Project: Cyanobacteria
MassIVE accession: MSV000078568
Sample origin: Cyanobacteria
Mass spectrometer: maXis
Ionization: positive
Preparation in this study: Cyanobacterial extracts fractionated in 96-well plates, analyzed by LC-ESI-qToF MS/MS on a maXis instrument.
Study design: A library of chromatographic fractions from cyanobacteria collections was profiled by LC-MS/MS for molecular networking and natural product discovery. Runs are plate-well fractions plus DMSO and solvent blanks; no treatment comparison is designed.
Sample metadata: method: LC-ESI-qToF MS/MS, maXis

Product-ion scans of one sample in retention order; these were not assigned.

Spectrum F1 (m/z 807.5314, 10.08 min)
195.058|8% / 301.089|13% / 373.109|8% / 385.180|15% / 497.313|17% / 498.317|9% / 556.331|12% / 569.329|11% / 570.334|8% / 639.367|10% / 672.405|8% / 789.517|9% / 790.518|9% / 807.523|100%

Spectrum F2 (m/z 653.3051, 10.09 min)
476.214|5% / 513.229|7% / 549.279|8% / 551.297|8% / 559.269|38% / 560.275|19% / 561.282|8% / 577.278|8% / 579.299|9% / 587.267|12% / 588.267|10% / 633.310|12% / 634.313|6% / 651.318|100%

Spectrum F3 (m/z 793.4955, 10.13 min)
135.117|3% / 220.136|2% / 226.955|2% / 243.079|2% / 307.228|3% / 491.262|24% / 492.264|11% / 492.330|2% / 493.267|2% / 497.309|2% / 543.289|6% / 544.292|3% / 791.524|6% / 793.486|100%

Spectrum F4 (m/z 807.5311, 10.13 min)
185.039|14% / 301.086|13% / 371.171|11% / 497.307|47% / 498.303|13% / 569.331|24% / 570.335|20% / 598.376|10% / 625.391|13% / 639.402|11% / 697.438|10% / 721.442|18% / 789.515|13% / 807.522|100%

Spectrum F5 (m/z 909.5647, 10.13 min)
158.964|6% / 226.949|4% / 347.091|2% / 362.926|4% / 465.221|2% / 519.288|3% / 631.330|13% / 632.335|7% / 634.876|3% / 681.345|6% / 682.341|3% / 747.497|4% / 838.712|2% / 909.555|100%

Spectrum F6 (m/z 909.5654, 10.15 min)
158.964|24% / 226.949|61% / 347.095|22% / 362.931|21% / 405.135|22% / 519.296|23% / 631.327|100% / 632.325|40% / 681.339|44% / 682.349|35% / 683.358|22% / 747.498|60% / 748.503|23% / 907.648|23%

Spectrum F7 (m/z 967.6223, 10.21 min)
141.182|7% / 153.163|7% / 156.990|8% / 226.950|21% / 280.203|7% / 494.563|39% / 495.299|100% / 495.560|15% / 496.301|46% / 496.568|10% / 497.302|11% / 551.262|7% / 644.284|10% / 967.617|16%

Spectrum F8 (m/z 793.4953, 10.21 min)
132.091|10% / 135.122|11% / 264.272|15% / 313.274|13% / 339.286|11% / 362.937|12% / 491.263|19% / 493.273|10% / 495.313|12% / 497.303|19% / 498.313|10% / 535.284|14% / 791.522|74% / 793.484|100%

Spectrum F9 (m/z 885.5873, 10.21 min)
106.075|10% / 136.962|10% / 147.084|11% / 226.949|17% / 263.133|12% / 410.464|17% / 413.266|17% / 472.775|10% / 494.566|13% / 495.298|100% / 495.569|14% / 496.307|30% / 497.297|13% / 626.404|10%

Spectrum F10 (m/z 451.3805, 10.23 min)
145.102|22% / 355.249|21% / 372.742|22% / 381.286|16% / 413.267|100% / 417.762|20% / 425.671|25% / 448.337|17% / 449.367|21% / 449.484|21%

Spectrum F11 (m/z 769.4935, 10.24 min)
158.965|9% / 161.135|7% / 226.952|16% / 313.275|11% / 335.275|7% / 430.916|10% / 491.263|17% / 492.270|7% / 498.914|11% / 519.291|24% / 519.381|7% / 566.880|8% / 767.469|10% / 769.488|100%

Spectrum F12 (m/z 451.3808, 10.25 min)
160.093|4% / 226.945|4% / 228.273|4% / 259.017|4% / 281.294|4% / 334.822|4% / 383.139|4% / 413.269|15% / 447.980|4% / 449.194|5% / 451.375|100%

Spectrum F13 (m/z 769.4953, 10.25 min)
158.961|17% / 226.951|24% / 252.274|7% / 299.162|9% / 308.228|10% / 314.271|11% / 362.924|10% / 430.912|8% / 469.273|8% / 491.263|23% / 499.900|7% / 519.286|9% / 566.879|9% / 769.489|100%

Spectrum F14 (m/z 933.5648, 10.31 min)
114.845|10% / 226.949|13% / 239.242|12% / 288.933|10% / 320.870|10% / 343.228|10% / 504.262|11% / 520.412|12% / 659.356|20% / 675.441|10% / 728.802|12% / 800.397|10% / 914.550|10% / 933.556|100%

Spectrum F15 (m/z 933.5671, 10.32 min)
105.065|7% / 311.275|9% / 313.291|8% / 383.275|8% / 466.324|9% / 483.368|7% / 515.257|7% / 639.303|7% / 659.356|26% / 797.735|9% / 869.276|7% / 869.482|7% / 931.739|16% / 933.555|100%

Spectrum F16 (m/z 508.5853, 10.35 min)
142.942|62% / 143.004|53% / 184.889|55% / 185.889|51% / 219.888|53% / 270.336|57% / 364.164|53% / 366.382|55% / 385.858|51% / 441.293|65% / 473.542|58% / 506.354|56% / 506.389|100% / 506.905|52%

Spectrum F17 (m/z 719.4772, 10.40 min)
158.966|4% / 204.049|4% / 226.952|8% / 258.226|3% / 354.203|3% / 430.909|5% / 441.249|9% / 447.904|5% / 448.944|3% / 512.859|3% / 519.291|3% / 520.294|5% / 717.475|3% / 719.467|100%

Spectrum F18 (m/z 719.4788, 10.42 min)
158.962|5% / 226.947|7% / 329.250|4% / 362.922|9% / 441.246|12% / 442.248|6% / 444.873|5% / 445.866|4% / 447.901|4% / 497.334|5% / 498.893|5% / 634.877|4% / 717.478|4% / 719.468|100%

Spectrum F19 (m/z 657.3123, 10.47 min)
295.298|1% / 356.914|1% / 461.233|1% / 469.200|2% / 503.257|1% / 539.240|4% / 540.242|2% / 584.272|1% / 585.285|3% / 621.882|1% / 623.814|1% / 655.471|1% / 655.617|1% / 657.306|100%

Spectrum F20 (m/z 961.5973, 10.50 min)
161.140|8% / 200.962|10% / 216.921|12% / 226.952|15% / 255.104|13% / 283.179|9% / 388.028|8% / 424.378|10% / 429.247|9% / 681.357|11% / 683.357|11% / 749.636|10% / 758.572|9% / 961.584|100%

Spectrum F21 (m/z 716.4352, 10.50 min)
135.059|9% / 158.963|13% / 226.952|19% / 240.908|12% / 280.263|10% / 306.821|10% / 430.916|11% / 444.225|10% / 519.286|13% / 535.273|13% / 536.266|13% / 700.534|11% / 713.363|10% / 716.428|100%

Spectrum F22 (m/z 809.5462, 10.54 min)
301.087|13% / 371.169|16% / 373.105|13% / 435.203|11% / 497.306|30% / 498.308|17% / 569.329|20% / 570.326|21% / 626.398|14% / 681.432|12% / 721.450|27% / 722.450|23% / 807.513|11% / 809.538|100%

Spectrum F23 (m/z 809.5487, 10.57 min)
226.947|46% / 301.084|64% / 371.160|40% / 373.103|52% / 475.376|35% / 497.309|70% / 569.321|46% / 570.356|53% / 610.246|33% / 721.454|98% / 722.461|100% / 763.525|33% / 792.534|41% / 793.530|36%

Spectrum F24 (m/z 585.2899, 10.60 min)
137.137|100% / 144.001|79% / 200.970|72% / 233.148|82% / 264.921|74% / 335.275|72% / 344.242|75% / 362.915|74% / 383.332|77% / 383.859|70% / 539.239|72% / 578.091|91% / 582.435|68% / 583.358|70%

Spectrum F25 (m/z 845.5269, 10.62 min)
145.114|2% / 159.077|2% / 185.136|2% / 226.952|3% / 244.992|2% / 296.132|2% / 332.164|2% / 521.321|2% / 543.292|25% / 544.292|11% / 546.302|2% / 586.292|2% / 683.454|2% / 845.515|100%

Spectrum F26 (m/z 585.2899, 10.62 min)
124.027|2% / 144.080|3% / 215.098|2% / 275.205|3% / 310.889|2% / 359.293|2% / 362.924|5% / 379.908|2% / 506.605|3% / 537.254|2% / 554.380|2% / 582.311|3% / 583.402|4% / 585.283|100%

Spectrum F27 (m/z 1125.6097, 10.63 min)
226.951|3% / 430.916|2% / 562.293|14% / 562.808|2% / 563.300|100% / 564.304|44% / 565.306|9% / 566.313|2% / 566.875|2% / 585.281|5% / 586.294|2% / 642.169|1% / 662.872|1% / 882.837|1%

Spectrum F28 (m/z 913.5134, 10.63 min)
226.952|11% / 299.099|9% / 362.925|17% / 407.236|9% / 494.564|12% / 543.294|17% / 544.295|14% / 563.302|9% / 585.293|11% / 845.519|100% / 846.516|59% / 847.521|17% / 867.488|10% / 868.515|11%

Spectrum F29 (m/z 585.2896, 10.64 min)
226.946|3% / 242.920|3% / 249.195|2% / 294.942|3% / 311.935|2% / 315.087|2% / 333.243|2% / 362.915|2% / 379.919|3% / 442.721|2% / 447.907|3% / 493.256|2% / 582.923|2% / 585.285|100%

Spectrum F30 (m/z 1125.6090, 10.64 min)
226.951|4% / 362.924|3% / 430.921|3% / 560.453|2% / 562.296|13% / 563.302|100% / 563.417|3% / 564.305|38% / 565.310|7% / 566.904|3% / 585.277|6% / 586.280|4% / 990.789|3% / 1029.007|3%

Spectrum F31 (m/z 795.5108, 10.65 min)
226.953|18% / 252.878|19% / 320.862|9% / 381.314|9% / 428.284|10% / 491.259|16% / 493.275|11% / 531.862|9% / 546.318|11% / 658.306|10% / 771.240|9% / 793.463|14% / 793.547|27% / 795.501|100%

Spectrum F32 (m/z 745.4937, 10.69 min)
158.961|15% / 200.956|10% / 226.948|26% / 385.237|11% / 393.236|12% / 396.289|10% / 455.300|10% / 469.263|10% / 491.254|10% / 493.396|11% / 495.578|14% / 574.551|13% / 742.481|11% / 745.483|100%

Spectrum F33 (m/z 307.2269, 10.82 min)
107.914|9% / 175.992|5% / 226.948|7% / 240.904|7% / 250.148|8% / 305.165|33% / 305.296|6% / 307.222|100%

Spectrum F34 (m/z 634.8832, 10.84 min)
125.057|9% / 158.962|37% / 226.950|61% / 262.262|9% / 272.212|9% / 294.930|11% / 362.926|66% / 430.913|100% / 498.902|13% / 561.279|16% / 562.282|10% / 569.385|27% / 590.080|11% / 631.487|9%

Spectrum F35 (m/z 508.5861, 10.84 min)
134.996|7% / 235.131|9% / 245.067|8% / 256.261|11% / 284.299|7% / 371.164|7% / 441.298|21% / 464.514|9% / 489.813|6% / 494.538|7% / 505.303|8% / 506.329|12% / 506.570|9% / 508.579|100%

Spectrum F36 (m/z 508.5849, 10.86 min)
158.954|7% / 215.778|7% / 226.953|10% / 313.325|6% / 380.179|7% / 441.295|12% / 442.303|6% / 464.288|6% / 464.516|7% / 471.811|6% / 493.546|6% / 505.302|7% / 506.317|7% / 508.581|100%

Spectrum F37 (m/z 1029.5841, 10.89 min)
226.950|13% / 319.180|7% / 422.135|9% / 430.924|7% / 489.774|10% / 605.241|7% / 659.371|9% / 705.353|10% / 706.349|13% / 826.399|8% / 961.589|100% / 962.586|73% / 963.592|41% / 964.600|18%

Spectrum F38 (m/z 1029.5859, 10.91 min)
184.889|14% / 226.953|8% / 320.867|9% / 347.114|9% / 363.944|10% / 648.271|10% / 659.366|18% / 798.525|12% / 891.765|9% / 961.582|100% / 962.594|24% / 963.586|13% / 964.579|20% / 1008.295|10%

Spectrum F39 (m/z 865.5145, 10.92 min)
93.071|5% / 226.950|11% / 282.905|5% / 320.865|7% / 430.921|7% / 519.291|14% / 520.294|13% / 592.804|5% / 762.810|5% / 797.513|100% / 798.519|43% / 799.523|20% / 819.501|6% / 820.492|5%

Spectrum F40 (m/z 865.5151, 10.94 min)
90.979|6% / 158.966|10% / 226.950|13% / 320.865|8% / 388.850|7% / 458.824|5% / 519.290|22% / 634.882|9% / 784.015|5% / 797.516|100% / 798.519|70% / 799.519|27% / 819.501|5% / 863.559|6%

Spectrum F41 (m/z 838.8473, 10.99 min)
226.951|100% / 362.923|11% / 395.059|10% / 430.913|21% / 498.905|14% / 566.885|26% / 568.894|13% / 594.863|11% / 634.884|13% / 703.879|15% / 710.475|10% / 767.652|9% / 770.864|9% / 794.485|10%

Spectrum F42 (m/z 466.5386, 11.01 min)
226.951|90% / 283.165|28% / 306.848|30% / 329.173|32% / 329.235|29% / 369.386|29% / 380.411|26% / 389.074|38% / 395.167|31% / 399.910|30% / 401.105|28% / 431.318|28% / 463.299|34% / 464.517|100%

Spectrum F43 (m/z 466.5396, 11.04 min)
158.966|92% / 185.888|100% / 191.179|79% / 226.959|94% / 241.230|71% / 314.085|83% / 397.238|71% / 416.654|98% / 464.367|81% / 464.529|46%

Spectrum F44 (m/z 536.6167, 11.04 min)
274.141|40% / 279.193|46% / 282.271|36% / 284.333|40% / 298.903|42% / 317.193|39% / 434.875|40% / 438.491|62% / 441.285|37% / 453.795|37% / 487.822|41% / 499.270|100% / 533.819|62% / 534.591|37%

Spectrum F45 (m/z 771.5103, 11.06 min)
95.086|12% / 195.021|15% / 226.950|89% / 285.235|15% / 362.929|29% / 430.907|18% / 491.253|15% / 498.902|32% / 521.304|12% / 566.891|35% / 634.880|21% / 702.849|19% / 769.478|13% / 771.500|100%

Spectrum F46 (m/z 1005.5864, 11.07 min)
226.950|17% / 300.905|10% / 362.921|10% / 388.842|9% / 430.907|14% / 494.744|9% / 495.568|9% / 612.769|10% / 659.355|13% / 937.580|100% / 938.582|58% / 939.587|34% / 940.585|19% / 1002.724|12%

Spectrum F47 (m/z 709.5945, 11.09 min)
125.099|11% / 153.052|10% / 202.902|11% / 226.949|13% / 236.150|24% / 427.329|49% / 430.910|10% / 474.352|11% / 566.924|12% / 654.927|10% / 705.488|12% / 706.498|12% / 707.479|14% / 709.584|100%

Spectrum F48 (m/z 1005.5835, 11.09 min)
226.949|24% / 235.161|7% / 252.877|7% / 313.272|7% / 362.918|15% / 495.197|7% / 634.873|10% / 702.932|14% / 719.322|8% / 832.503|7% / 937.586|100% / 938.581|51% / 939.587|9% / 960.576|8%

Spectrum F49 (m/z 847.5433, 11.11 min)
131.087|7% / 133.100|8% / 226.953|25% / 430.917|8% / 452.251|8% / 515.889|7% / 523.580|7% / 543.286|14% / 544.447|7% / 545.307|44% / 545.376|7% / 546.306|10% / 598.302|7% / 847.533|100%

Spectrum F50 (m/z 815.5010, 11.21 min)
267.138|5% / 442.870|5% / 469.273|21% / 471.272|8% / 498.862|4% / 519.289|5% / 702.900|4% / 747.502|100% / 748.501|36% / 749.503|22% / 750.526|5% / 751.548|4% / 769.480|11% / 813.707|7%

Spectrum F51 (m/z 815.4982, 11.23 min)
259.078|3% / 323.187|2% / 469.274|14% / 470.280|4% / 519.288|7% / 682.408|2% / 747.499|100% / 748.169|2% / 748.503|40% / 749.503|13% / 769.490|5% / 770.487|6% / 811.687|2% / 815.505|2%

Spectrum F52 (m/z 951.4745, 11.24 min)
226.955|10% / 469.272|14% / 509.269|12% / 520.295|12% / 559.280|10% / 747.499|100% / 748.501|38% / 749.505|15% / 750.494|10% / 769.482|15% / 770.466|13% / 815.485|12% / 905.460|26% / 906.453|16%

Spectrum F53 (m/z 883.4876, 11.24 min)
158.964|3% / 285.239|2% / 430.909|3% / 466.522|3% / 469.278|7% / 472.281|3% / 519.288|4% / 550.757|3% / 747.498|100% / 748.503|37% / 749.502|11% / 750.504|5% / 880.566|4% / 881.723|3%

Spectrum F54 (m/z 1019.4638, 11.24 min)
407.249|9% / 469.268|14% / 509.262|9% / 519.290|11% / 522.585|8% / 559.286|11% / 747.498|100% / 748.501|71% / 748.564|10% / 749.511|21% / 763.473|10% / 770.488|14% / 973.437|13% / 1016.707|8%

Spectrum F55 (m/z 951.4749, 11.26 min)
158.962|12% / 226.951|20% / 259.085|9% / 509.269|7% / 519.286|8% / 747.500|100% / 748.501|44% / 749.506|9% / 769.474|11% / 770.487|11% / 815.495|11% / 837.469|7% / 905.464|36% / 906.462|19%

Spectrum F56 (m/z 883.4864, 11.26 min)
226.949|6% / 469.273|12% / 488.285|4% / 501.359|5% / 519.291|13% / 520.302|7% / 559.329|5% / 747.501|100% / 748.502|59% / 749.507|21% / 879.579|4% / 879.701|4% / 881.533|4% / 881.664|4%

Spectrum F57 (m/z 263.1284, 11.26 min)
162.053|8% / 205.153|10% / 229.856|11% / 233.114|11% / 239.845|7% / 243.043|8% / 251.114|11% / 261.129|42% / 263.125|100%

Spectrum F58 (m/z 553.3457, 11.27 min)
279.188|4% / 298.345|3% / 356.288|3% / 385.156|5% / 441.214|12% / 442.214|7% / 497.277|100% / 497.854|4% / 498.280|33% / 499.285|13% / 500.294|4% / 516.284|3% / 550.617|7% / 553.350|10%

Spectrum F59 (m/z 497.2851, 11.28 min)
159.001|28% / 227.005|85% / 228.007|7% / 248.855|9% / 270.339|7% / 284.351|8% / 295.010|12% / 363.009|20% / 394.919|7% / 431.093|11% / 450.090|9% / 494.683|100% / 495.525|8% / 495.687|75%

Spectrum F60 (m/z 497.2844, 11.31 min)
159.006|21% / 226.943|8% / 227.005|81% / 229.017|6% / 242.287|7% / 287.091|7% / 320.949|6% / 347.874|6% / 363.023|15% / 364.025|7% / 385.319|7% / 431.021|8% / 494.686|100% / 495.684|72%

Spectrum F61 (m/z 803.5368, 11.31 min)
146.153|17% / 159.001|28% / 161.166|19% / 227.004|100% / 257.311|28% / 363.016|20% / 476.460|20% / 497.425|73% / 498.434|35% / 499.014|35% / 522.721|17% / 799.736|22% / 800.738|32% / 801.775|28%

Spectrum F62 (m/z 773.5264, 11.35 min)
158.964|12% / 226.951|51% / 362.926|11% / 430.915|29% / 431.910|7% / 495.290|10% / 496.300|6% / 498.898|26% / 499.890|6% / 519.296|8% / 566.890|16% / 634.874|8% / 771.501|15% / 773.518|100%

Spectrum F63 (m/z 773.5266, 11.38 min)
226.950|10% / 227.955|2% / 311.255|3% / 362.928|3% / 430.914|6% / 495.294|11% / 496.298|3% / 497.322|3% / 498.900|6% / 519.293|4% / 566.886|8% / 634.874|3% / 771.504|4% / 773.517|100%

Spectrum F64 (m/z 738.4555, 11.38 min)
153.060|8% / 158.963|8% / 226.950|15% / 362.926|22% / 388.840|8% / 430.921|19% / 434.259|9% / 459.216|13% / 496.456|10% / 566.896|12% / 735.485|11% / 736.494|11% / 736.622|11% / 738.449|100%

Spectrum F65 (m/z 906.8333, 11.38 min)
226.950|100% / 362.927|29% / 475.137|14% / 499.910|13% / 505.226|13% / 523.237|16% / 540.238|15% / 567.217|22% / 609.241|15% / 627.244|13% / 628.243|21% / 634.874|38% / 702.872|15% / 773.512|41%

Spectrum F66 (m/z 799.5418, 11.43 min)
226.953|18% / 320.861|8% / 337.279|6% / 362.927|6% / 430.910|9% / 431.908|5% / 498.897|8% / 519.292|16% / 520.295|6% / 521.305|22% / 522.312|14% / 522.594|9% / 796.700|5% / 799.533|100%

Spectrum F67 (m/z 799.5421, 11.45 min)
227.006|63% / 335.340|18% / 431.018|30% / 499.018|40% / 519.421|68% / 521.435|100% / 522.439|34% / 522.715|22% / 567.023|20% / 728.974|23% / 734.720|17% / 795.728|21% / 795.812|16% / 797.832|20%

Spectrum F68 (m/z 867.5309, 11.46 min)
227.005|11% / 431.021|9% / 457.244|8% / 519.420|10% / 567.033|11% / 618.670|10% / 635.036|14% / 799.726|100% / 800.734|38% / 802.716|9% / 803.607|10% / 821.712|9% / 864.869|8% / 865.845|8%

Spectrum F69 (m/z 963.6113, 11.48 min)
227.003|78% / 313.363|61% / 363.024|68% / 431.020|60% / 451.346|59% / 635.015|69% / 659.513|85% / 707.529|100% / 799.719|89% / 829.016|74% / 840.535|62% / 961.039|69% / 961.767|66% / 962.074|58%

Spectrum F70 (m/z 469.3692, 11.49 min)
116.079|100% / 172.155|88% / 172.174|47% / 200.999|46% / 269.029|65% / 320.942|40% / 337.003|42% / 337.065|38% / 356.984|49% / 401.215|43% / 420.896|49% / 466.497|35% / 467.417|46% / 467.473|41%

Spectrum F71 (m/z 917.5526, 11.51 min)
469.366|100% / 470.369|64% / 503.238|25% / 504.249|14% / 537.343|9% / 549.257|9% / 565.246|22% / 607.241|10% / 702.870|9% / 716.903|11% / 901.512|11% / 913.694|12% / 915.663|11% / 917.547|79%

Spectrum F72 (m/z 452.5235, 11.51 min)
194.153|9% / 226.948|17% / 228.260|9% / 294.310|9% / 384.188|8% / 393.268|8% / 423.162|9% / 445.132|11% / 446.435|8% / 449.364|8% / 450.471|8% / 452.518|100%

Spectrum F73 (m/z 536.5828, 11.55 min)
129.984|8% / 203.151|6% / 228.239|7% / 274.795|6% / 284.292|13% / 463.242|6% / 485.242|6% / 507.811|6% / 533.336|7% / 533.487|6% / 533.829|10% / 534.553|10% / 534.591|13% / 536.575|100%

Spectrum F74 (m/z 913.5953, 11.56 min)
226.952|48% / 469.330|23% / 504.243|35% / 537.253|49% / 659.355|28% / 773.516|41% / 774.518|49% / 775.454|27% / 775.522|35% / 783.424|42% / 830.523|22% / 858.514|25% / 910.730|34% / 913.592|100%

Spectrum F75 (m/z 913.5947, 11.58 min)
226.947|26% / 503.244|30% / 537.252|25% / 565.239|35% / 632.326|24% / 657.359|21% / 773.513|30% / 774.520|22% / 814.531|21% / 857.523|26% / 899.524|39% / 911.599|23% / 911.734|22% / 913.585|100%

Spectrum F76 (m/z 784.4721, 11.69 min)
226.952|16% / 279.193|7% / 362.922|8% / 444.230|9% / 504.246|10% / 557.229|7% / 561.445|7% / 583.259|9% / 717.878|8% / 722.452|11% / 781.164|8% / 781.582|8% / 782.474|100% / 784.472|75%

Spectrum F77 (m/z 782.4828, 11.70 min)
158.960|25% / 226.947|100% / 362.929|23% / 430.916|45% / 444.224|35% / 498.900|27% / 504.240|50% / 513.949|26% / 555.215|47% / 634.852|25% / 779.521|30% / 780.147|25% / 780.501|30% / 780.626|30%

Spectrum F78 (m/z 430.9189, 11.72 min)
158.962|14% / 165.090|14% / 166.095|3% / 191.102|6% / 226.950|100% / 227.956|6% / 261.144|3% / 303.228|3% / 362.930|4% / 411.367|3% / 428.303|6% / 428.731|3% / 429.303|4% / 429.370|42%

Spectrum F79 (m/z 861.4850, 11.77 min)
158.964|10% / 226.952|16% / 270.981|6% / 336.983|7% / 583.248|26% / 605.232|8% / 606.230|8% / 723.505|6% / 724.519|7% / 857.663|10% / 858.678|8% / 859.447|11% / 859.525|7% / 861.473|100%

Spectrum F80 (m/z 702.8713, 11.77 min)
146.115|8% / 158.961|35% / 158.994|8% / 226.949|100% / 362.927|30% / 430.917|53% / 432.921|10% / 474.282|10% / 498.896|10% / 566.889|23% / 634.894|9% / 638.375|8% / 639.568|9% / 672.400|9%

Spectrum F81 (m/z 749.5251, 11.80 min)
99.041|53% / 108.081|65% / 185.039|48% / 226.955|93% / 311.261|49% / 335.264|51% / 338.285|53% / 442.815|62% / 469.276|76% / 470.277|81% / 495.288|76% / 521.304|85% / 522.317|100% / 747.839|64%

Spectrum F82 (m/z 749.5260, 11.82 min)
211.201|10% / 226.947|15% / 243.079|8% / 285.240|10% / 307.221|8% / 447.297|9% / 469.276|100% / 470.280|21% / 471.282|10% / 521.305|40% / 523.309|9% / 746.846|21% / 747.488|12% / 747.545|8%

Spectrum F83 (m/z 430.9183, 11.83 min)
90.974|8% / 106.077|9% / 108.015|9% / 137.095|8% / 158.960|15% / 165.087|13% / 226.949|100% / 227.959|9% / 279.180|7% / 294.941|12% / 318.997|7% / 428.356|8% / 429.325|7% / 429.373|16%

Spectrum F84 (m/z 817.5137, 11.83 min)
164.144|5% / 185.037|5% / 285.241|6% / 469.272|11% / 470.283|7% / 521.313|4% / 543.197|5% / 749.514|100% / 750.520|29% / 751.527|11% / 752.542|5% / 771.500|8% / 814.617|6% / 814.734|5%

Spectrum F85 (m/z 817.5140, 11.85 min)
131.136|8% / 279.254|5% / 320.930|5% / 389.302|7% / 469.388|15% / 470.391|6% / 491.504|5% / 521.419|9% / 749.693|100% / 750.699|49% / 751.352|5% / 751.707|15% / 772.678|6% / 815.788|7%

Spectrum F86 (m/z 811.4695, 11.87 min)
146.151|49% / 158.998|74% / 227.005|76% / 271.052|51% / 363.014|40% / 583.390|59% / 584.397|63% / 749.699|100% / 749.785|46% / 775.242|39% / 809.255|44% / 809.641|38% / 809.713|38% / 809.829|69%

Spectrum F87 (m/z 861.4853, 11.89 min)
226.952|9% / 253.882|5% / 441.247|5% / 583.255|22% / 637.481|5% / 660.795|5% / 837.242|5% / 857.669|8% / 858.680|6% / 858.699|5% / 859.530|5% / 859.630|8% / 859.668|5% / 861.475|100%

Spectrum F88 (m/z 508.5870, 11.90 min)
254.283|10% / 257.258|11% / 270.307|9% / 282.319|9% / 284.293|9% / 318.824|12% / 360.085|10% / 371.156|10% / 439.155|12% / 450.501|10% / 464.988|10% / 505.525|10% / 506.565|13% / 508.580|100%

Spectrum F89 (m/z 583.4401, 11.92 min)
226.946|9% / 279.192|51% / 280.193|30% / 282.317|8% / 327.229|13% / 328.237|14% / 493.567|10% / 580.535|7% / 580.648|15% / 581.371|15% / 581.494|26% / 581.599|7% / 581.645|12% / 583.433|100%

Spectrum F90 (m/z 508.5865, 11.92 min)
116.055|9% / 135.031|9% / 240.268|7% / 246.093|7% / 256.307|9% / 270.320|8% / 353.383|7% / 363.777|7% / 371.060|8% / 371.151|8% / 451.778|7% / 469.798|7% / 471.115|9% / 508.580|100%

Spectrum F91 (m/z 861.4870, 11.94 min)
227.004|52% / 231.045|23% / 263.192|15% / 277.210|17% / 289.067|23% / 329.120|32% / 363.015|27% / 583.391|100% / 586.386|15% / 605.390|21% / 857.775|19% / 857.882|32% / 858.894|20% / 859.896|20%
